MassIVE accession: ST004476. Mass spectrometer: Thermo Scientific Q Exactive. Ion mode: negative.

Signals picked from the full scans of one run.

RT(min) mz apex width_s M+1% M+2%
18.86 165.020 1.0e5 10 - -
18.87 257.240 5.1e4 10 - -
18.88 117.004 5.7e4 14 - -
18.89 94.951 5.5e4 6 - -
18.90 118.994 1.4e5 8 - -
18.92 165.020 8.7e4 2 - -
18.94 119.077 1.7e5 8 - -
18.97 165.041 1.2e5 4 - -
18.97 154.939 6.2e4 5 - -
19.01 165.021 9.6e4 8 - -
19.03 118.993 1.6e5 5 - -
19.03 154.940 6.6e4 5 - -
19.05 165.041 1.2e5 4 - -
19.10 258.921 6.4e4 107 - -
19.12 154.940 6.1e4 19 - -
19.12 94.951 5.0e4 8 - -
19.12 140.963 4.8e4 8 - -
19.17 119.077 1.7e5 4 - -
19.18 257.240 5.5e4 33 - -
19.19 118.993 1.5e5 7 - -
19.20 119.077 1.7e5 4 - -
19.20 165.021 1.0e5 10 - -
19.24 118.993 1.7e5 4 - -
19.30 201.025 8.6e4 32 - -
19.30 140.963 5.2e4 12 - -
19.35 106.041 3.7e5 3 - -
19.36 165.041 1.0e5 4 - -
19.38 155.064 5.1e4 8 - -
19.39 119.077 1.7e5 7 - -
19.41 141.071 4.5e4 5 - -
19.42 165.020 1.0e5 5 - -
19.43 165.041 9.9e4 7 - -
19.47 165.021 1.0e5 5 - -
19.50 106.041 3.4e5 7 - -
19.50 140.964 4.8e4 5 - -
19.50 154.940 4.6e4 5 - -
19.53 165.020 9.6e4 2 - -
19.59 141.071 5.4e4 27 - -
19.59 155.064 4.7e4 5 - -
19.60 165.041 1.1e5 15 - -
19.63 119.077 1.7e5 13 - -
19.65 165.021 9.0e4 10 - -
19.71 114.936 4.6e4 10 - -
19.82 165.021 1.0e5 4 - -
19.91 114.936 5.3e4 6 - -
19.92 118.994 1.4e5 5 - -
19.93 165.021 9.1e4 2 - -
